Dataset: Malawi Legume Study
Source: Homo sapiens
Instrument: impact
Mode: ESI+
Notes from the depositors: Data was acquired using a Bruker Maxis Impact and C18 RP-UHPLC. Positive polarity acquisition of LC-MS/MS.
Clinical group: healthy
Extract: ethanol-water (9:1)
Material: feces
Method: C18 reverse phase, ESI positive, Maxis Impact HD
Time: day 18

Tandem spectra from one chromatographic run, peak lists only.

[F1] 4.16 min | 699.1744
133.086,100 177.114,87 89.060,79 221.138,69 199.126,44 124.081,42 166.087,39 243.149,30 146.091,24 155.100,24 222.143,22 265.164,20 168.105,20 232.137,20

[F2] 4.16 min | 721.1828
133.086,100 89.058,65 177.114,48 221.138,27 155.099,24 124.082,18 168.105,15 102.067,14 265.171,12 175.100,12 146.093,12 719.662,11 144.078,10 243.155,10

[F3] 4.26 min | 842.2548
133.085,100 89.058,54 221.138,39 243.150,24 177.109,20 155.100,19 80.054,18 87.041,14 265.168,14 102.067,13 309.186,11 124.076,11 840.005,11 212.136,10

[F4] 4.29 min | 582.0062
133.085,100 89.059,90 177.111,62 124.080,44 102.066,36 146.093,34 80.054,28 221.137,21 168.107,18 155.098,17 87.043,17 166.089,13 199.124,13 188.103,10

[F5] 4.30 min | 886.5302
133.084,100 177.111,58 221.136,57 89.058,49 199.124,26 168.106,25 243.155,24 265.162,23 146.092,17 102.067,14 190.118,13 124.079,12 117.090,12 87.043,12

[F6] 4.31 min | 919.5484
89.059,100 133.085,78 177.110,67 265.161,47 309.190,39 221.135,36 87.042,32 155.097,28 146.093,25 175.094,20 917.541,19 102.065,18 113.056,18 243.151,17

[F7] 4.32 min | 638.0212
133.084,100 89.058,88 177.110,61 166.088,45 188.101,33 144.075,27 221.134,27 124.080,25 635.350,22 146.093,19 635.184,19 199.125,18 232.128,18 254.140,16

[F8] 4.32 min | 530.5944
133.084,100 89.058,97 177.110,69 124.078,58 102.066,50 80.054,40 146.091,37 155.096,26 199.123,20 221.137,19 87.042,18 168.104,14 188.102,12 144.076,11

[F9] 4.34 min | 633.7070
133.083,100 89.058,100 177.108,69 124.078,51 221.134,36 102.065,34 146.091,32 155.096,29 199.122,21 87.042,19 168.104,17 80.052,15 166.086,15 265.162,14

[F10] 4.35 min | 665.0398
133.083,100 89.058,96 177.108,60 124.078,30 146.092,29 166.087,27 144.073,25 188.100,21 221.134,20 102.065,18 210.112,17 168.104,16 199.122,16 87.042,15

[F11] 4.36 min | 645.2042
133.083,100 89.057,96 177.108,72 102.065,46 124.078,43 146.091,38 221.134,32 199.121,28 155.096,21 168.105,21 87.042,20 80.053,15 117.088,13 188.098,13

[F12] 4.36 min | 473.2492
357.271,100 358.272,68 89.057,25 87.041,23 275.192,21 102.064,17 149.129,17 161.131,17 257.229,16 359.280,16 153.864,15 375.280,15 133.084,14 175.142,12

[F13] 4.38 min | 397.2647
397.269,100 377.021,11 343.100,11 346.987,10 237.877,8 305.070,8 357.276,8 384.176,8 358.956,7 366.996,7 264.186,6 307.161,6 127.111,6 149.055,6

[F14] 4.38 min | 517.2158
89.057,100 133.083,89 142.936,68 177.111,46 146.091,34 102.064,33 124.078,27 168.104,26 80.054,26 221.133,25 517.214,25 155.095,21 188.100,20 87.042,18

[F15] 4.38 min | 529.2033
124.078,100 89.056,88 133.082,73 177.110,71 102.068,62 80.054,61 166.088,61 232.128,40 146.090,39 221.135,39 155.100,35 196.081,26 341.302,24 144.072,24

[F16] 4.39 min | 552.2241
529.209,100 133.084,66 89.058,44 413.233,39 177.110,36 124.079,35 530.212,30 102.066,27 511.199,23 80.054,20 493.187,20 431.241,18 146.092,17 531.203,14

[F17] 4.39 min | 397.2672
397.267,100 357.277,11 326.219,7 321.253,6 313.090,5 228.023,5 144.108,4 173.131,4 395.216,4 148.121,4 277.845,4 339.259,4 99.984,4 175.012,4

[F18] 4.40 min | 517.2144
142.937,100 133.084,98 89.058,86 102.066,64 517.211,61 124.078,58 80.053,36 177.111,35 146.093,22 87.042,17 221.135,14 166.090,14 168.105,13 199.125,12

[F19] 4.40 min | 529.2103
89.058,100 133.083,98 177.112,51 124.079,43 102.064,32 87.042,25 146.094,21 199.120,19 80.054,18 221.134,18 166.085,18 155.096,16 357.274,14 219.109,13

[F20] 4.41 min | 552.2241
529.208,100 133.083,55 89.059,46 413.232,42 530.215,42 511.201,37 177.109,34 124.078,25 80.054,24 155.098,24 102.066,21 146.093,20 531.205,19 431.244,18

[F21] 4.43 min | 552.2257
529.208,100 530.213,39 413.229,37 133.084,30 89.058,27 395.219,23 511.192,22 431.242,20 493.184,20 177.111,19 80.053,12 146.093,12 124.080,11 414.236,10

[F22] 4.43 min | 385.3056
385.307,100 107.081,24 215.177,18 255.206,16 367.295,13 229.189,10 134.106,9 237.105,9 152.869,8 175.146,8 203.145,8 331.257,8 349.288,8 350.289,8

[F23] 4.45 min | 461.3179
461.321,100 159.115,14 409.271,13 135.118,9 261.150,9 188.928,8 427.272,8 210.083,8 259.064,7 439.031,7 458.817,7 147.072,7 173.129,7 403.193,7

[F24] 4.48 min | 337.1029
337.101,100 297.150,14 311.103,4 335.220,4 223.989,4 224.126,3 306.155,3 253.105,3 277.145,3 290.048,3 308.924,3 310.195,3 96.048,3 166.963,3

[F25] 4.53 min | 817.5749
355.260,100 373.271,75 817.575,34 356.263,25 374.274,20 799.564,10 391.280,7 800.569,6 245.151,4 213.162,4 337.250,4 357.266,3 375.276,3 781.554,3

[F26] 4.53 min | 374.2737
355.260,100 356.263,28 374.273,10 239.177,10 245.151,7 213.162,6 254.200,6 337.249,6 159.115,5 145.099,5 199.146,5 227.177,4 185.130,4 357.268,4

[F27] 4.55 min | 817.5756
355.260,100 373.271,69 817.576,34 356.263,25 374.274,19 799.566,9 391.281,6 800.569,6 337.250,4 245.152,4 213.162,4 357.267,3 375.277,3 199.147,2

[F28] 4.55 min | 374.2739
355.260,100 356.263,29 374.273,9 239.177,9 245.152,8 337.250,7 254.201,6 213.161,6 159.115,5 199.146,5 145.099,4 357.267,4 227.178,4 273.183,4

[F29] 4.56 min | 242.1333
233.128,100 224.122,71 242.131,42 206.110,13 215.116,12 170.075,12 187.085,11 190.093,11 81.066,10 95.083,10 219.054,9 183.081,8 149.119,8 196.109,8

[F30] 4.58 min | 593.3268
180.100,100 303.168,66 343.166,61 140.066,29 591.313,20 593.329,19 304.171,16 344.166,14 468.249,13 146.095,9 355.263,8 181.109,8 239.150,8 177.110,7
